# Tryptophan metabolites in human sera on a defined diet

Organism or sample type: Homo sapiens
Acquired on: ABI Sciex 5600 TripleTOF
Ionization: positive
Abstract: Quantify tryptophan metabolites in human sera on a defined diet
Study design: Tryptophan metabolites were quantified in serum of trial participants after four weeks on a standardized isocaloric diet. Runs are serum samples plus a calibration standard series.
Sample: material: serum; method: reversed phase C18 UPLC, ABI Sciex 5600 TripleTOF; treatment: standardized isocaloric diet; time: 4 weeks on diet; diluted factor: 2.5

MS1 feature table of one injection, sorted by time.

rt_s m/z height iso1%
370 130.098 1.7e2 -
370 141.000 1.7e2 -
370 149.073 1.7e2 -
370 237.136 1.6e2 -
370 100.940 1.5e2 -
370 136.124 1.5e2 -
370 351.345 1.4e2 -
370 90.953 1.4e2 -
370 165.107 1.3e2 -
370 102.020 1.1e2 -
370 253.206 9.7e1 -
370 268.135 7.5e1 -
373 125.107 4.9e2 -
373 55.011 2.6e2 -
373 281.226 2.2e2 -
373 143.119 1.6e2 -
373 68.998 5.7e1 -
375 170.135 2.5e2 -
375 139.087 2.3e2 -
377 53.016 2.7e2 -
377 171.118 2.6e2 -
377 215.046 2.0e2 -
377 61.011 1.3e2 -
377 53.847 8.7e1 -
377 171.164 7.5e1 -
377 56.014 4.4e1 -
377 148.950 4.3e1 -
377 79.004 4.2e1 -
380 377.257 6.3e2 -
380 239.114 5.9e2 -
380 217.129 5.7e2 -
380 218.133 3.2e2 -
380 84.966 3.1e2 -
380 199.050 2.7e2 -
380 279.124 2.2e2 -
380 99.052 1.8e2 -
380 225.136 1.1e2 -
380 217.179 1.1e2 -
380 212.185 1.1e2 -
380 125.977 9.8e1 -
380 172.118 9.6e1 -
380 249.139 8.7e1 -
380 123.127 6.1e1 -
380 167.084 5.9e1 -
380 131.941 4.2e1 -
382 226.040 5.1e2 -
382 126.975 2.7e2 -
382 260.064 2.3e2 -
382 327.113 2.1e2 -
382 135.056 1.0e2 -
382 243.047 9.7e1 -
382 95.056 6.6e1 -
382 158.170 5.4e1 -
384 193.142 2.0e2 -
384 140.002 1.6e2 -
384 279.152 1.2e2 -
384 295.190 1.1e2 -
384 200.151 7.1e1 -
384 172.078 4.6e1 -
387 151.126 4.7e2 -
387 179.125 3.7e2 -
387 240.119 1.4e2 -
387 161.112 1.3e2 -
387 169.139 7.9e1 -
387 301.173 6.9e1 -
389 166.102 6.1e2 -
389 236.193 5.7e2 -
389 181.103 4.4e2 -
389 465.504 3.7e2 -
389 353.357 3.7e2 -
389 126.972 2.9e2 -
389 153.106 2.9e2 -
389 203.074 2.7e2 -
389 123.065 2.1e2 -
389 219.126 2.0e2 -
389 167.934 1.9e2 -
389 195.120 1.8e2 -
389 261.159 1.8e2 -
389 283.144 1.5e2 -
389 171.094 1.5e2 -
389 191.124 1.4e2 -
389 184.902 1.0e2 -
389 279.190 1.0e2 -
389 251.191 8.1e1 -
389 239.262 7.9e1 -
389 178.141 6.8e1 -
389 172.009 6.6e1 -
389 372.144 5.9e1 -
389 138.140 4.8e1 -
389 159.130 4.5e1 -
389 111.125 4.3e1 -
391 87.050 5.6e2 -
391 171.014 4.5e2 -
391 211.152 2.3e2 -
391 127.086 8.9e1 -
393 221.178 6.7e1 -
396 285.164 6.2e2 -
396 310.236 5.1e2 -
396 300.178 2.9e2 -
396 227.151 2.3e2 -
396 128.080 1.0e2 -
396 195.085 8.9e1 -
396 155.018 6.9e1 -
398 260.118 5.6e1 -
398 192.123 5.2e1 -
403 193.104 6.1e2 -
403 155.085 5.6e2 -
403 179.088 5.4e2 -
403 109.110 4.6e2 -
403 137.073 3.2e2 -
403 113.070 1.3e2 -
405 260.063 5.4e2 -
405 223.118 5.3e2 -
405 327.118 5.1e2 -
405 183.121 3.6e2 -
405 325.259 2.6e2 -
405 183.084 2.5e2 -
405 215.045 2.4e2 -
405 135.093 1.9e2 -
405 143.049 1.8e2 -
405 158.133 1.8e2 -
405 225.282 1.7e2 -
405 225.134 1.7e2 -
405 199.051 1.6e2 -
405 111.977 1.6e2 -
405 111.053 1.5e2 -
405 209.101 1.5e2 -
405 220.205 1.5e2 -
405 261.140 1.5e2 -
405 163.126 1.4e2 -
405 209.139 1.3e2 -
405 212.151 1.2e2 -
405 125.975 1.2e2 -
405 172.994 1.1e2 -
405 218.130 1.0e2 -
405 163.092 9.1e1 -
405 132.015 8.7e1 -
405 134.083 8.3e1 -
405 200.093 8.1e1 -
405 108.055 7.4e1 -
405 127.087 6.4e1 -
405 182.981 6.4e1 -
405 81.943 6.0e1 -
407 208.154 2.9e2 -
407 126.978 2.5e2 -
407 188.070 1.4e2 -
407 170.137 7.7e1 -
407 235.157 5.3e1 -
410 155.121 5.2e2 -
410 267.150 3.4e2 -
410 182.104 2.2e2 -
410 235.194 1.5e2 -
410 181.141 5.7e1 -
412 121.112 6.2e2 -
412 167.123 4.2e2 -
412 158.098 6.5e1 -
412 86.103 4.9e1 -
412 79.059 4.7e1 -
416 251.211 2.1e2 -
419 98.969 5.9e2 -
419 193.103 5.5e2 -
419 194.136 4.7e2 -
419 251.214 4.6e2 -
419 195.932 3.8e2 -
419 369.396 3.3e2 -
419 253.133 3.3e2 -
419 229.165 3.2e2 -
419 100.965 2.9e2 -
419 258.917 2.8e2 -
419 190.952 2.8e2 -
419 393.344 2.4e2 -
419 245.164 2.3e2 -
419 351.345 2.3e2 -
419 220.201 2.0e2 -
419 161.027 1.9e2 -
419 167.933 1.8e2 -
419 131.979 1.7e2 -
419 93.077 1.6e2 -
419 97.962 1.6e2 -
419 158.017 1.4e2 -
419 225.982 1.4e2 -
419 175.994 1.4e2 -
419 84.003 1.3e2 -
419 241.097 1.2e2 -
419 99.957 1.2e2 -
419 271.292 1.0e2 -
419 262.887 1.0e2 -
419 144.079 9.9e1 -
419 116.985 9.8e1 -
419 109.074 9.2e1 -
419 218.951 8.7e1 -
419 184.906 5.4e1 -
421 149.058 2.1e2 -
421 235.121 1.6e2 -
421 207.123 1.5e2 -
421 141.002 1.2e2 -
421 56.052 1.2e2 -
421 177.108 1.1e2 -
421 361.224 9.5e1 -
421 74.065 6.3e1 -
